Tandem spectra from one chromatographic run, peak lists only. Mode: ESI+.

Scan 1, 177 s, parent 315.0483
58.066(4) 64.989(3) 71.050(4) 82.990(3) 124.087(32) 144.003(16) 177.850(4) 191.969(9) 204.044(100) 205.046(21) 232.928(16) 250.938(6) 268.096(6) 315.049(80)

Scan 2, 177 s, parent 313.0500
58.066(100) 59.069(2) 84.960(2) 90.977(1) 102.011(2) 120.108(1) 122.071(3) 123.079(2) 124.087(29) 126.010(3) 142.006(17) 189.973(18) 192.910(2) 204.044(92) 205.046(7) 205.102(2) 210.923(2) 211.098(3) 220.907(2) 248.900(8) 266.911(2) 268.097(3) 294.185(3) 313.051(60)

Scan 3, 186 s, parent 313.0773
65.039(2) 68.050(5) 92.049(22) 93.053(12) 108.044(46) 109.048(22) 110.060(2) 127.050(3) 154.061(4) 155.069(7) 156.011(45) 156.077(100) 157.015(38) 157.081(45) 158.007(34) 158.082(5) 159.010(3) 173.058(3) 174.062(3) 218.023(7) 219.026(8) 220.018(7) 230.080(2) 231.083(3) 245.103(12) 246.106(23) 247.109(3) 313.077(70)

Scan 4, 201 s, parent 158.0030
55.935(30) 56.965(3) 70.065(2) 70.958(2) 72.081(6) 72.937(5) 73.945(1) 78.997(7) 88.969(8) 89.940(3) 90.948(8) 90.977(6) 97.008(32) 98.096(4) 105.935(2) 106.992(46) 107.951(5) 115.964(3) 117.960(2) 125.003(100) 125.961(7) 128.951(37) 135.945(19) 141.139(1) 146.961(22) 153.956(14) 158.004(1)

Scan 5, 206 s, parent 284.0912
80.948(7) 85.016(4) 95.086(4) 140.068(6) 156.012(19) 179.975(5) 197.011(5) 203.969(4) 228.102(8) 232.927(5) 246.801(4) 284.091(100)

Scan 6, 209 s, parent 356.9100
61.040(3) 89.996(3) 90.977(100) 220.935(61) 256.906(4) 288.922(21) 304.354(4) 343.682(3)

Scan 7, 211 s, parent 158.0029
55.935(27) 56.965(1) 72.081(7) 72.937(4) 74.931(2) 78.997(9) 88.969(8) 89.940(1) 90.948(7) 90.977(6) 97.008(34) 98.097(5) 105.935(2) 106.992(47) 107.950(4) 115.964(4) 117.960(1) 125.003(100) 125.961(8) 128.951(34) 135.945(16) 141.139(1) 146.961(22) 153.956(12)

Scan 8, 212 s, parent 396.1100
180.032(25) 204.032(100) 220.027(95) 267.994(73) 279.060(7) 379.312(7) 396.105(57)

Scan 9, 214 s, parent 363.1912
57.070(8) 69.897(1) 90.977(14) 122.044(1) 149.023(6) 158.964(5) 161.878(1) 179.903(1) 200.107(2) 228.102(3) 272.091(67) 273.095(13) 290.069(3) 290.102(100) 291.105(20) 318.133(2)

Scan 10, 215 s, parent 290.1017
60.015(2) 63.075(2) 64.951(2) 90.977(99) 92.022(2) 200.108(5) 220.935(30) 228.102(8) 244.096(4) 248.898(3) 272.092(60) 273.095(4) 273.156(2) 290.102(100)

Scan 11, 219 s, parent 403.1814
74.097(45) 75.100(1) 232.928(1) 240.102(1) 266.081(16) 267.084(3) 278.190(1) 284.091(19) 285.095(5) 302.101(7) 312.087(88) 312.122(20) 313.089(17) 313.126(4) 330.097(100) 331.101(19) 358.128(16) 359.131(3)

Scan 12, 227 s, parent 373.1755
90.977(5) 282.076(23) 282.104(1) 283.080(5) 300.086(100) 301.089(19) 328.118(17) 329.121(1)

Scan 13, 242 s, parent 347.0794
80.948(56) 88.878(3) 90.977(9) 191.066(5) 204.828(4) 220.935(6) 256.061(60) 257.064(5) 266.921(4) 274.071(100) 275.074(10) 278.892(6) 302.103(7) 315.861(4) 347.079(74)

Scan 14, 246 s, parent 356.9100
82.945(5) 90.977(100) 150.991(4) 151.005(3) 182.989(3) 220.935(61) 266.082(20) 284.091(6) 288.922(27) 312.086(7) 317.204(3) 330.097(15) 334.139(4)

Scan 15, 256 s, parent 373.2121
74.097(100) 75.100(4) 90.977(1) 268.096(53) 269.100(10) 286.107(18) 287.110(4) 300.122(10) 301.126(3)

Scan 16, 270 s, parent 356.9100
77.982(3) 80.948(6) 90.977(100) 220.934(64) 245.960(4) 246.727(3) 262.064(3) 263.972(3) 266.081(21) 267.236(4) 284.091(6) 288.922(22) 293.338(3) 312.087(6) 328.117(14) 330.097(14)

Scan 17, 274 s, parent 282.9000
80.948(46) 89.060(58) 104.122(29) 117.070(100) 133.086(35) 143.085(62) 155.172(28) 197.012(32) 232.929(36)

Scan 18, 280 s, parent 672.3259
268.097(100) 269.100(15) 286.107(17) 287.110(2) 314.138(33) 315.141(6)

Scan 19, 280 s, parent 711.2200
276.090(1) 298.074(3) 316.085(14) 317.088(2) 328.085(3) 334.096(4) 342.065(1) 346.096(2) 360.075(2) 370.060(5) 388.070(1) 398.091(100) 399.094(19) 416.102(22) 417.105(4)

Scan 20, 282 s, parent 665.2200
336.120(39) 337.123(7) 352.094(100) 353.097(20)

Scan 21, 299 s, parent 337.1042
80.948(1) 337.104(100)

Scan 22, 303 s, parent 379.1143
90.977(5) 94.124(3) 142.939(39) 152.900(3) 186.942(3) 228.747(3) 311.125(100) 312.128(16)

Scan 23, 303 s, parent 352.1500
69.045(2) 80.948(9) 90.977(8) 142.938(49) 230.140(7) 238.093(2) 311.126(100) 312.128(15)

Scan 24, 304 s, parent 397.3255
57.070(1) 69.045(2) 71.086(2) 75.092(1) 80.948(3) 85.101(2) 89.060(3) 133.086(2) 145.043(2) 357.148(8) 379.314(100) 380.317(35) 397.324(30)

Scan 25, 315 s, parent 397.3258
50.916(2) 69.045(3) 71.086(2) 91.926(3) 145.043(3) 194.231(2) 196.142(2) 220.972(2) 357.147(63) 379.314(100) 380.317(31) 397.326(16)

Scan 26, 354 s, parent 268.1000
58.014(5) 73.029(13) 98.984(14) 158.970(7) 268.096(100)

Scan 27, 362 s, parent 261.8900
82.109(4) 91.928(6) 136.087(7) 152.984(7) 154.980(5) 170.995(9) 172.990(8) 176.000(34) 177.004(6) 177.996(23) 194.011(100) 195.015(10) 196.006(46) 201.078(8) 204.076(6) 238.001(31) 239.996(18)

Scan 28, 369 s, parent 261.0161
107.060(4) 126.066(3) 128.984(4) 152.985(12) 170.952(3) 170.995(20) 174.066(3) 176.001(44) 177.004(3) 184.975(3) 194.011(100) 195.014(5) 201.077(13) 203.082(3) 214.985(3) 219.991(4) 238.001(29) 244.120(3)

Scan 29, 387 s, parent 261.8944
57.980(2) 63.940(2) 81.034(3) 91.924(3) 91.929(3) 107.060(4) 116.973(3) 146.074(2) 152.985(15) 154.980(5) 170.995(27) 172.990(15) 176.000(43) 177.996(23) 194.011(100) 195.014(12) 196.006(62) 201.077(3) 214.985(4) 219.990(4) 221.985(4) 238.000(28) 239.004(5) 239.996(21)

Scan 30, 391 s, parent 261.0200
109.066(2) 128.985(2) 134.973(2) 136.086(2) 142.115(2) 148.086(2) 152.985(17) 153.816(2) 156.979(2) 170.995(27) 171.999(2) 176.001(36) 178.987(2) 189.161(2) 194.011(100) 195.014(9) 201.077(2) 202.985(2) 214.985(4) 217.027(2) 219.989(2) 238.001(30) 244.119(2)

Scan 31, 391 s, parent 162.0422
81.045(4) 109.010(5) 110.005(100) 114.956(10) 114.980(41) 115.964(4) 116.972(5) 117.960(4) 117.979(7) 118.015(11) 119.010(51) 119.060(7) 120.056(4) 121.016(71) 121.076(6) 122.000(4) 122.071(12) 122.084(5) 132.967(4) 132.991(74) 133.975(3) 134.071(4) 134.985(6) 135.092(6) 139.027(70) 156.991(4) 157.986(32) 162.043(83)

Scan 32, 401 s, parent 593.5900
132.912(5) 163.808(5) 309.326(30) 310.309(100) 311.312(25) 327.337(25) 400.799(6) 444.797(5) 452.121(6) 593.596(7)

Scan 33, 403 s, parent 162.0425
57.935(4) 73.954(3) 109.009(5) 110.005(100) 114.956(5) 114.980(39) 115.964(5) 116.972(4) 118.015(11) 119.010(53) 119.060(4) 120.056(6) 121.016(65) 121.076(4) 122.071(13) 122.084(4) 132.968(5) 132.991(61) 134.071(3) 134.986(5) 135.066(3) 135.091(4) 139.027(66) 140.959(3) 156.991(3) 157.986(29) 158.970(4) 162.043(60)

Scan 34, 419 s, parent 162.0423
73.954(3) 81.045(3) 101.000(4) 102.988(3) 109.009(6) 110.005(100) 111.003(3) 114.956(11) 114.980(39) 118.015(12) 119.010(44) 119.061(14) 120.055(10) 121.016(62) 121.040(4) 121.076(10) 122.013(3) 122.072(10) 122.084(12) 132.991(77) 133.974(4) 134.072(4) 134.986(6) 139.027(68) 156.990(4) 157.986(33) 158.970(3) 162.043(66)

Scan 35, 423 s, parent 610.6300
73.047(6) 91.058(13) 200.903(7) 239.094(9) 281.295(13) 282.278(100) 285.009(7) 299.303(19) 309.328(28) 310.309(77) 327.339(11) 343.057(6) 355.071(21) 360.138(7) 565.567(27)

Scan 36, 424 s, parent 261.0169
100.972(2) 107.060(2) 128.984(3) 136.087(4) 140.930(2) 142.080(2) 152.985(11) 156.980(2) 170.995(20) 171.999(2) 176.000(44) 177.004(3) 178.988(3) 185.015(2) 185.800(2) 194.011(100) 195.014(12) 201.077(5) 202.098(4) 202.984(3) 203.093(3) 214.985(2) 238.001(32) 244.117(2)

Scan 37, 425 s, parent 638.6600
57.034(5) 59.050(22) 63.065(3) 63.087(3) 70.027(3) 76.011(3) 85.963(3) 91.927(6) 115.075(3) 117.091(5) 309.324(36) 310.309(100) 311.314(8) 327.338(35) 532.091(5) 593.598(18) 594.601(14)

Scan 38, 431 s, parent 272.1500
64.961(3) 124.087(4) 148.087(12) 149.071(4) 188.033(3) 189.114(4) 190.098(14) 193.797(3) 212.119(3) 230.106(4) 230.140(51) 231.124(42) 231.143(10) 232.070(40) 249.870(3) 272.151(100)

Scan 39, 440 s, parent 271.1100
64.978(3) 135.003(6) 149.071(7) 162.997(4) 190.096(3) 225.109(3) 230.140(100) 231.084(3) 231.124(36)

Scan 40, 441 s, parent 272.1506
64.978(4) 73.037(1) 90.977(2) 124.902(1) 135.003(2) 146.068(2) 148.086(2) 149.071(8) 162.998(3) 188.118(2) 190.097(2) 221.201(2) 230.091(2) 230.140(53) 231.124(31) 232.070(28) 232.127(3) 272.150(100)

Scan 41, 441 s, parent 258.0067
64.978(2) 80.948(2) 87.977(100) 90.977(9) 104.008(78) 105.004(7) 105.011(2) 107.061(4) 135.093(2) 147.014(16) 148.010(2) 161.969(2) 163.965(2) 190.020(23) 235.896(2)

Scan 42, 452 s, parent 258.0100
62.982(1) 64.978(1) 80.948(5) 87.977(100) 88.980(1) 90.977(7) 104.008(76) 105.004(11) 105.011(2) 124.087(1) 147.014(17) 148.009(4) 155.964(3) 190.020(22)

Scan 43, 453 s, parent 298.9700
64.978(3) 65.028(2) 80.948(3) 83.893(1) 87.977(18) 89.060(9) 90.977(31) 104.009(8) 115.964(2) 133.086(4) 135.003(2) 147.014(2) 162.998(100) 184.888(13) 190.020(8) 230.986(4) 283.174(2)

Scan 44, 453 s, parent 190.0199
62.982(5) 73.029(6) 84.045(4) 87.977(67) 104.008(100) 105.004(20) 107.061(17) 108.056(4) 118.949(14) 119.957(9) 120.949(5) 120.965(13) 121.957(3) 121.973(21) 122.965(5) 123.973(9) 125.071(12) 130.025(4) 136.960(10) 138.960(5) 143.981(3) 148.087(17) 149.071(5) 149.082(9) 150.066(4) 165.962(5) 172.087(14) 173.082(6)

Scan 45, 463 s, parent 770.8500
64.978(7) 90.977(48) 158.964(51) 226.952(100) 284.315(7) 313.010(7) 362.927(14) 592.580(7) 704.951(7)

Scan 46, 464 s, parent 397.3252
80.948(8) 82.945(2) 96.992(2) 98.010(2) 115.964(3) 243.925(2) 269.967(2) 379.314(100) 380.317(36) 397.325(43)

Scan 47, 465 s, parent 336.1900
69.045(3) 80.948(4) 84.960(31) 124.087(3) 125.986(2) 148.087(4) 149.071(27) 172.087(3) 204.895(3) 213.113(15) 214.116(2) 218.868(12) 230.874(19) 232.871(11) 248.853(18) 248.878(2) 254.141(3) 266.865(4) 270.869(19) 271.870(9) 272.865(13) 278.139(6) 288.879(19) 289.881(3) 290.876(13) 295.167(3) 308.900(8) 336.193(100)

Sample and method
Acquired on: Q Exactive
Preparation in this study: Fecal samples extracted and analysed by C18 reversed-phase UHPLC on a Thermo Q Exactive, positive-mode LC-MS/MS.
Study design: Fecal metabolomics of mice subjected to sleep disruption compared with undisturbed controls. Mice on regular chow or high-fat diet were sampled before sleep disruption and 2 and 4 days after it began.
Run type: standard
Material: standard mix
Dataset: ONR MouseStudy
